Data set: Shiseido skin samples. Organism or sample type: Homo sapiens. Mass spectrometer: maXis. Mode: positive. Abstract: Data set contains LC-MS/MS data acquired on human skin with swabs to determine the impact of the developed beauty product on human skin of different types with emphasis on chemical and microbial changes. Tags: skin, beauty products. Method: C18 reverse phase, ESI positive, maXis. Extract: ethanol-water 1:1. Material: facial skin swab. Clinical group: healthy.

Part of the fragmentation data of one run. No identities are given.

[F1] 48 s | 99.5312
m/z 88.0234 | relInt 100.0
m/z 98.0289 | relInt 22.4

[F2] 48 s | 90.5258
m/z 79.0147 | relInt 27.0
m/z 79.0635 | relInt 7.3
m/z 88.0217 | relInt 100.0

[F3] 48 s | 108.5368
m/z 88.5087 | relInt 37.4
m/z 90.9482 | relInt 23.0
m/z 97.5216 | relInt 63.5
m/z 98.5135 | relInt 61.3
m/z 99.5311 | relInt 100.0

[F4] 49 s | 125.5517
m/z 84.9617 | relInt 49.4
m/z 88.9502 | relInt 42.1
m/z 99.0043 | relInt 75.0
m/z 105.0391 | relInt 72.6
m/z 106.9638 | relInt 76.8
m/z 107.9772 | relInt 57.9
m/z 113.9552 | relInt 91.5
m/z 114.0445 | relInt 100.0
m/z 115.0109 | relInt 32.9
m/z 120.9812 | relInt 79.9

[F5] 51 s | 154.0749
m/z 96.0326 | relInt 12.4
m/z 97.9556 | relInt 7.0
m/z 105.0393 | relInt 22.0
m/z 114.0444 | relInt 12.1
m/z 125.0539 | relInt 8.8
m/z 126.0547 | relInt 6.7
m/z 134.0572 | relInt 12.9
m/z 135.0783 | relInt 7.3
m/z 141.0464 | relInt 10.6
m/z 154.0751 | relInt 100.0

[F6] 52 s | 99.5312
m/z 79.0176 | relInt 13.2
m/z 79.1079 | relInt 7.3
m/z 88.0240 | relInt 100.0
m/z 97.0287 | relInt 60.7

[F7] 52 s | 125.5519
m/z 88.9505 | relInt 45.0
m/z 90.0200 | relInt 64.4
m/z 97.0054 | relInt 55.0
m/z 99.0004 | relInt 62.5
m/z 105.0359 | relInt 53.1
m/z 106.9630 | relInt 62.5
m/z 107.0026 | relInt 100.0
m/z 114.0419 | relInt 61.2
m/z 117.0406 | relInt 32.5

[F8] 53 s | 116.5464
m/z 87.0285 | relInt 17.9
m/z 105.0393 | relInt 76.5
m/z 114.0430 | relInt 100.0

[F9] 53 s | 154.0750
m/z 87.0289 | relInt 12.4
m/z 96.0338 | relInt 7.2
m/z 105.0372 | relInt 20.4
m/z 114.0448 | relInt 9.9
m/z 125.0596 | relInt 7.3
m/z 132.0406 | relInt 5.6
m/z 133.0116 | relInt 7.8
m/z 133.9834 | relInt 5.6
m/z 134.0525 | relInt 6.3
m/z 154.0753 | relInt 100.0

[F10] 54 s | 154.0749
m/z 87.0298 | relInt 4.8
m/z 105.0382 | relInt 8.4
m/z 112.9923 | relInt 4.8
m/z 114.0456 | relInt 19.4
m/z 115.0032 | relInt 6.7
m/z 125.0088 | relInt 7.8
m/z 132.0409 | relInt 7.1
m/z 134.0610 | relInt 8.0
m/z 144.0262 | relInt 9.1
m/z 154.0750 | relInt 100.0

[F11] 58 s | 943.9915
m/z 427.8820 | relInt 6.2
m/z 545.9460 | relInt 3.7
m/z 682.6994 | relInt 3.8
m/z 695.8380 | relInt 4.6
m/z 728.6686 | relInt 6.5
m/z 779.5132 | relInt 4.8
m/z 825.1749 | relInt 4.0
m/z 834.6864 | relInt 4.5
m/z 890.6715 | relInt 4.8
m/z 943.9974 | relInt 100.0

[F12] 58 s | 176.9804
m/z 94.8996 | relInt 12.3
m/z 125.0024 | relInt 10.7
m/z 140.9595 | relInt 11.9
m/z 141.9603 | relInt 15.4
m/z 143.0652 | relInt 12.6
m/z 143.9479 | relInt 15.4
m/z 158.0128 | relInt 14.9
m/z 158.9667 | relInt 30.1
m/z 174.9860 | relInt 16.9
m/z 176.9785 | relInt 100.0

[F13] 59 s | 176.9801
m/z 109.0383 | relInt 28.2
m/z 131.9789 | relInt 30.1
m/z 134.9796 | relInt 35.1
m/z 141.9622 | relInt 43.2
m/z 158.0081 | relInt 91.5
m/z 158.9680 | relInt 44.8
m/z 159.9680 | relInt 30.5
m/z 174.9841 | relInt 32.4
m/z 176.9823 | relInt 100.0

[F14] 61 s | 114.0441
m/z 96.9961 | relInt 32.2
m/z 103.0286 | relInt 22.3
m/z 105.0405 | relInt 5.9
m/z 105.0651 | relInt 31.2
m/z 105.1025 | relInt 4.9
m/z 114.0433 | relInt 100.0

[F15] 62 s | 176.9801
m/z 98.9754 | relInt 8.3
m/z 141.9592 | relInt 21.4
m/z 156.9708 | relInt 23.0
m/z 157.9965 | relInt 17.7
m/z 158.9727 | relInt 15.8
m/z 158.9954 | relInt 7.2
m/z 159.9666 | relInt 8.0
m/z 172.1598 | relInt 3.6
m/z 174.9819 | relInt 9.0
m/z 176.9771 | relInt 100.0

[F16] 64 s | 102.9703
m/z 84.9593 | relInt 100.0
m/z 88.0222 | relInt 16.4
m/z 91.0227 | relInt 38.3
m/z 97.0338 | relInt 38.5
m/z 102.9714 | relInt 35.3

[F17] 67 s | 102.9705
m/z 84.9598 | relInt 100.0
m/z 88.0227 | relInt 27.2
m/z 89.0168 | relInt 4.0
m/z 97.0287 | relInt 36.9
m/z 98.0287 | relInt 16.7
m/z 102.9706 | relInt 86.4

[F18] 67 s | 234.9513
m/z 149.0097 | relInt 7.9
m/z 191.0137 | relInt 7.8
m/z 194.0659 | relInt 10.6
m/z 198.9342 | relInt 19.2
m/z 200.9487 | relInt 9.8
m/z 207.0592 | relInt 18.7
m/z 209.0696 | relInt 15.6
m/z 216.9409 | relInt 24.0
m/z 219.0535 | relInt 21.2
m/z 234.9522 | relInt 100.0

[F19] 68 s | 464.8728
m/z 314.8589 | relInt 60.5
m/z 332.8692 | relInt 52.7
m/z 338.8867 | relInt 47.7
m/z 368.8859 | relInt 86.8
m/z 386.8921 | relInt 42.9
m/z 393.8291 | relInt 38.2
m/z 397.8383 | relInt 43.6
m/z 428.8573 | relInt 51.7
m/z 446.8679 | relInt 100.0
m/z 464.8720 | relInt 93.1

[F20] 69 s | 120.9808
m/z 84.9601 | relInt 100.0
m/z 86.9999 | relInt 3.1
m/z 88.0239 | relInt 4.0
m/z 102.0143 | relInt 4.1
m/z 102.9717 | relInt 55.4
m/z 102.9970 | relInt 2.9
m/z 120.9804 | relInt 58.0

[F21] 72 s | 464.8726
m/z 291.9148 | relInt 36.6
m/z 314.8499 | relInt 45.1
m/z 350.8731 | relInt 56.0
m/z 392.8364 | relInt 60.3
m/z 410.8550 | relInt 34.5
m/z 419.8608 | relInt 34.0
m/z 428.8587 | relInt 45.9
m/z 429.8546 | relInt 40.2
m/z 446.8600 | relInt 100.0
m/z 448.8777 | relInt 34.0

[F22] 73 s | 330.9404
m/z 258.9065 | relInt 29.7
m/z 276.9001 | relInt 43.3
m/z 290.9215 | relInt 26.2
m/z 294.9222 | relInt 67.2
m/z 298.8938 | relInt 42.6
m/z 303.0826 | relInt 26.7
m/z 312.9337 | relInt 100.0
m/z 314.9246 | relInt 40.0
m/z 323.9354 | relInt 28.7
m/z 330.9374 | relInt 60.2

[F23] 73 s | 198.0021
m/z 94.0762 | relInt 22.6
m/z 137.0740 | relInt 13.8
m/z 162.9131 | relInt 26.7
m/z 174.9767 | relInt 45.9
m/z 184.9650 | relInt 28.2
m/z 187.9632 | relInt 50.0
m/z 191.0590 | relInt 16.7
m/z 193.9627 | relInt 29.2
m/z 194.9936 | relInt 21.0
m/z 198.0031 | relInt 100.0

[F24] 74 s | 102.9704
m/z 79.0188 | relInt 15.0
m/z 84.9607 | relInt 100.0
m/z 85.0101 | relInt 6.1
m/z 88.0226 | relInt 40.5
m/z 97.0282 | relInt 11.5
m/z 102.9691 | relInt 16.0

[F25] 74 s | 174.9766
m/z 85.0302 | relInt 29.9
m/z 88.9813 | relInt 29.9
m/z 97.9577 | relInt 22.2
m/z 106.9914 | relInt 20.4
m/z 136.9744 | relInt 27.0
m/z 138.9646 | relInt 55.5
m/z 143.9832 | relInt 25.7
m/z 154.0541 | relInt 28.6
m/z 156.9733 | relInt 100.0
m/z 157.1548 | relInt 9.8

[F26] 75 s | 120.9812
m/z 84.9597 | relInt 100.0
m/z 97.0074 | relInt 3.1
m/z 102.9697 | relInt 32.0
m/z 109.0602 | relInt 3.3
m/z 120.9806 | relInt 26.6

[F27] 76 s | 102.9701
m/z 78.9090 | relInt 13.2
m/z 79.0211 | relInt 18.4
m/z 84.9607 | relInt 100.0
m/z 88.0230 | relInt 40.0
m/z 97.0286 | relInt 34.5
m/z 100.0584 | relInt 2.6
m/z 101.0287 | relInt 11.7
m/z 102.9713 | relInt 40.1

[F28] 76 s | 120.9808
m/z 84.9598 | relInt 100.0
m/z 84.9830 | relInt 6.1
m/z 85.9644 | relInt 4.0
m/z 102.9710 | relInt 39.3
m/z 120.9803 | relInt 55.5

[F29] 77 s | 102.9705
m/z 84.9594 | relInt 100.0
m/z 88.0207 | relInt 34.9
m/z 89.0261 | relInt 21.6
m/z 94.9831 | relInt 15.0
m/z 97.0288 | relInt 21.1
m/z 102.9704 | relInt 77.8

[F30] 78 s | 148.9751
m/z 84.9579 | relInt 100.0
m/z 105.0378 | relInt 69.5
m/z 113.9641 | relInt 29.3
m/z 115.0073 | relInt 37.8
m/z 117.0526 | relInt 56.7
m/z 120.9781 | relInt 51.8
m/z 121.0686 | relInt 70.1
m/z 132.0020 | relInt 61.6
m/z 134.9963 | relInt 46.3
m/z 148.9721 | relInt 40.3

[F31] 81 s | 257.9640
m/z 84.9627 | relInt 21.1
m/z 133.0891 | relInt 33.5
m/z 157.1405 | relInt 16.0
m/z 216.9571 | relInt 15.6
m/z 221.2228 | relInt 19.6
m/z 236.9476 | relInt 17.0
m/z 239.1481 | relInt 100.0
m/z 240.1503 | relInt 29.3
m/z 241.1590 | relInt 17.3
m/z 254.8742 | relInt 20.6

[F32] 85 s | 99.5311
m/z 79.0188 | relInt 100.0
m/z 88.0224 | relInt 70.8
m/z 97.0257 | relInt 24.1
m/z 98.0262 | relInt 19.0

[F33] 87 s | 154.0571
m/z 89.9455 | relInt 1.9
m/z 117.9367 | relInt 6.8
m/z 119.0329 | relInt 2.9
m/z 125.0032 | relInt 10.4
m/z 126.0085 | relInt 11.5
m/z 132.0446 | relInt 30.1
m/z 134.9860 | relInt 13.4
m/z 154.0571 | relInt 100.0

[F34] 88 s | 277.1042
m/z 194.9085 | relInt 11.3
m/z 212.9188 | relInt 23.2
m/z 234.9436 | relInt 14.3
m/z 237.0611 | relInt 9.3
m/z 248.9382 | relInt 9.6
m/z 248.9741 | relInt 10.3
m/z 252.9596 | relInt 20.7
m/z 257.9824 | relInt 9.7
m/z 266.9517 | relInt 25.7
m/z 277.1059 | relInt 100.0

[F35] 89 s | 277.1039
m/z 157.0845 | relInt 10.2
m/z 194.9126 | relInt 14.9
m/z 207.9221 | relInt 16.1
m/z 230.9285 | relInt 20.7
m/z 234.9510 | relInt 27.7
m/z 244.9291 | relInt 12.7
m/z 261.0694 | relInt 9.7
m/z 266.9539 | relInt 26.5
m/z 269.9196 | relInt 30.7
m/z 277.1041 | relInt 100.0

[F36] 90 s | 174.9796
m/z 88.9503 | relInt 5.2
m/z 88.9727 | relInt 5.0
m/z 106.9910 | relInt 10.0
m/z 133.0135 | relInt 7.6
m/z 143.9821 | relInt 6.6
m/z 154.0588 | relInt 13.5
m/z 156.9711 | relInt 11.8
m/z 158.0070 | relInt 5.6
m/z 163.0037 | relInt 5.4
m/z 174.9813 | relInt 100.0

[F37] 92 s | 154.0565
m/z 97.0093 | relInt 5.5
m/z 98.9783 | relInt 7.8
m/z 99.9765 | relInt 5.2
m/z 100.9940 | relInt 12.3
m/z 119.0074 | relInt 8.9
m/z 132.0432 | relInt 15.3
m/z 133.9772 | relInt 15.9
m/z 137.9756 | relInt 4.9
m/z 141.0470 | relInt 9.1
m/z 154.0576 | relInt 100.0

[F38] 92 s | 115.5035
m/z 91.5245 | relInt 45.9
m/z 97.4956 | relInt 53.7
m/z 106.6520 | relInt 5.3
m/z 115.5022 | relInt 100.0

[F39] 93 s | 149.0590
m/z 88.9522 | relInt 11.8
m/z 117.0357 | relInt 17.3
m/z 126.0427 | relInt 15.3
m/z 126.9959 | relInt 11.4
m/z 127.9947 | relInt 13.3
m/z 130.0098 | relInt 25.3
m/z 131.9701 | relInt 16.4
m/z 132.0029 | relInt 22.5
m/z 135.9765 | relInt 24.0
m/z 139.0546 | relInt 100.0

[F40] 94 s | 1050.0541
m/z 129.0536 | relInt 100.0
m/z 130.0568 | relInt 7.8
m/z 883.0292 | relInt 9.1
m/z 899.0782 | relInt 10.8
m/z 916.6528 | relInt 12.8
m/z 943.9796 | relInt 10.8
m/z 962.9359 | relInt 9.8
m/z 982.0625 | relInt 7.1
m/z 1006.0233 | relInt 8.2
m/z 1021.9314 | relInt 7.5

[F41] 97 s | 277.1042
m/z 185.9125 | relInt 8.8
m/z 195.9047 | relInt 7.6
m/z 230.9243 | relInt 8.1
m/z 234.9503 | relInt 20.3
m/z 248.9428 | relInt 9.7
m/z 251.0769 | relInt 12.0
m/z 252.9611 | relInt 22.4
m/z 257.9649 | relInt 34.7
m/z 258.9275 | relInt 12.7
m/z 277.1076 | relInt 100.0

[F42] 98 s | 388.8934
m/z 256.8853 | relInt 100.0
m/z 274.8923 | relInt 77.8
m/z 277.0921 | relInt 74.5
m/z 299.0780 | relInt 90.6
m/z 299.8958 | relInt 82.5
m/z 334.8633 | relInt 63.7
m/z 354.8911 | relInt 69.8
m/z 366.8683 | relInt 75.5
m/z 368.8784 | relInt 98.1
m/z 372.8875 | relInt 77.8

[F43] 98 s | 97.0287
m/z 97.0084 | relInt 100.0
m/z 97.0380 | relInt 6.9

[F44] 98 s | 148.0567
m/z 88.9524 | relInt 22.8
m/z 95.0191 | relInt 28.9
m/z 110.9105 | relInt 24.1
m/z 124.9748 | relInt 26.9
m/z 126.0429 | relInt 72.1
m/z 129.9611 | relInt 19.8
m/z 130.0089 | relInt 24.9
m/z 139.0486 | relInt 100.0
m/z 140.0527 | relInt 21.3
m/z 148.0561 | relInt 61.2

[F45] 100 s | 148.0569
m/z 78.9950 | relInt 14.3
m/z 84.9597 | relInt 62.6
m/z 87.0420 | relInt 21.7
m/z 95.0269 | relInt 18.4
m/z 113.0348 | relInt 12.2
m/z 114.0437 | relInt 12.3
m/z 126.0449 | relInt 20.1
m/z 130.0081 | relInt 28.8
m/z 139.0516 | relInt 100.0
m/z 148.0582 | relInt 46.7

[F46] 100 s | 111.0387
m/z 79.0171 | relInt 36.5
m/z 79.0321 | relInt 30.4
m/z 82.0257 | relInt 44.1
m/z 87.0065 | relInt 42.8
m/z 88.0227 | relInt 65.9
m/z 89.0261 | relInt 34.1
m/z 97.0293 | relInt 100.0
m/z 99.0100 | relInt 8.7
m/z 109.0325 | relInt 41.5

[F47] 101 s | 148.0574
m/z 84.9600 | relInt 24.5
m/z 124.9771 | relInt 11.2
m/z 128.0193 | relInt 11.2
m/z 129.9807 | relInt 25.8
m/z 130.0043 | relInt 9.7
m/z 134.9419 | relInt 10.1
m/z 138.9048 | relInt 9.6
m/z 139.0515 | relInt 95.8
m/z 144.0069 | relInt 12.2
m/z 148.0564 | relInt 100.0

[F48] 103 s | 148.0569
m/z 88.9150 | relInt 3.3
m/z 88.9568 | relInt 12.7
m/z 95.0285 | relInt 18.3
m/z 117.0335 | relInt 12.7
m/z 130.0088 | relInt 15.2
m/z 130.9602 | relInt 8.2
m/z 139.0519 | relInt 73.7
m/z 148.0563 | relInt 100.0

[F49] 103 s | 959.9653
m/z 622.7283 | relInt 10.0
m/z 689.1660 | relInt 7.7
m/z 712.0246 | relInt 8.2
m/z 744.6794 | relInt 7.5
m/z 824.2022 | relInt 10.8
m/z 846.6296 | relInt 8.4
m/z 875.6775 | relInt 10.2
m/z 957.9898 | relInt 52.2
m/z 958.0237 | relInt 45.2
m/z 959.9712 | relInt 100.0

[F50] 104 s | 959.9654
m/z 668.1898 | relInt 12.9
m/z 729.0006 | relInt 17.5
m/z 752.6843 | relInt 13.6
m/z 784.6468 | relInt 11.6
m/z 825.9618 | relInt 13.1
m/z 826.0209 | relInt 11.4
m/z 833.8161 | relInt 14.0
m/z 895.2803 | relInt 14.7
m/z 957.9866 | relInt 50.6
m/z 959.9725 | relInt 100.0

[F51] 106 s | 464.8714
m/z 254.8670 | relInt 32.2
m/z 314.8575 | relInt 33.9
m/z 332.8708 | relInt 42.3
m/z 358.8124 | relInt 24.9
m/z 374.8242 | relInt 46.0
m/z 386.8967 | relInt 27.8
m/z 392.8288 | relInt 33.5
m/z 428.8537 | relInt 83.9
m/z 446.8664 | relInt 45.2
m/z 464.8781 | relInt 100.0

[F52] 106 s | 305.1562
m/z 208.0565 | relInt 9.1
m/z 225.8938 | relInt 20.9
m/z 239.0858 | relInt 8.5
m/z 258.9028 | relInt 15.6
m/z 267.9109 | relInt 12.8
m/z 270.9157 | relInt 8.6
m/z 276.1583 | relInt 18.9
m/z 278.9310 | relInt 13.3
m/z 296.8879 | relInt 16.0
m/z 305.1567 | relInt 100.0

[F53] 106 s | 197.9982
m/z 105.0328 | relInt 12.8
m/z 116.9344 | relInt 20.5
m/z 156.9740 | relInt 16.3
m/z 165.0929 | relInt 16.9
m/z 174.9691 | relInt 34.3
m/z 175.9780 | relInt 21.9
m/z 178.9755 | relInt 17.8
m/z 188.9773 | relInt 21.1
m/z 192.9850 | relInt 15.9
m/z 198.0008 | relInt 100.0

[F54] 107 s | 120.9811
m/z 84.9602 | relInt 100.0
m/z 102.0140 | relInt 7.8
m/z 102.9696 | relInt 66.7
m/z 103.0048 | relInt 6.4
m/z 120.9823 | relInt 42.9

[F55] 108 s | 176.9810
m/z 106.9939 | relInt 13.8
m/z 116.9764 | relInt 8.8
m/z 125.0016 | relInt 13.8
m/z 140.9628 | relInt 13.0
m/z 156.0597 | relInt 16.0
m/z 157.9624 | relInt 16.3
m/z 158.9686 | relInt 25.4
m/z 159.9703 | relInt 6.0
m/z 174.9760 | relInt 10.7
m/z 176.9802 | relInt 100.0

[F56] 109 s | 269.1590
m/z 133.0811 | relInt 35.0
m/z 174.8934 | relInt 21.7
m/z 190.9198 | relInt 29.6
m/z 194.9099 | relInt 24.8
m/z 216.9372 | relInt 20.8
m/z 230.9247 | relInt 28.0
m/z 234.9527 | relInt 100.0
m/z 250.2576 | relInt 29.3
m/z 250.9452 | relInt 31.2
m/z 252.9654 | relInt 91.0

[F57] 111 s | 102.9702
m/z 79.0187 | relInt 28.2
m/z 84.9614 | relInt 100.0
m/z 84.9988 | relInt 18.2
m/z 85.9634 | relInt 29.7
m/z 88.0238 | relInt 84.4
m/z 97.0294 | relInt 24.6
m/z 102.9705 | relInt 69.8

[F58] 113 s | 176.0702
m/z 106.9941 | relInt 9.6
m/z 131.0686 | relInt 5.1
m/z 138.9610 | relInt 7.2
m/z 141.0495 | relInt 6.5
m/z 154.0575 | relInt 13.0
m/z 156.9766 | relInt 11.9
m/z 158.0071 | relInt 6.1
m/z 158.9724 | relInt 6.7
m/z 159.9673 | relInt 9.3
m/z 176.0711 | relInt 100.0

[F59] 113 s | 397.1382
m/z 219.0553 | relInt 6.4
m/z 263.0817 | relInt 6.3
m/z 281.0958 | relInt 3.6
m/z 293.8950 | relInt 3.8
m/z 303.8483 | relInt 3.3
m/z 307.1069 | relInt 10.4
m/z 311.2658 | relInt 3.3
m/z 319.3811 | relInt 4.7
m/z 351.1322 | relInt 100.0
m/z 352.1366 | relInt 11.7

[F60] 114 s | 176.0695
m/z 106.9932 | relInt 4.3
m/z 124.9986 | relInt 5.2
m/z 132.0445 | relInt 4.4
m/z 138.9710 | relInt 2.8
m/z 140.9590 | relInt 11.6
m/z 154.0553 | relInt 19.2
m/z 157.9992 | relInt 6.6
m/z 159.9500 | relInt 2.8
m/z 163.0285 | relInt 3.0
m/z 176.0698 | relInt 100.0
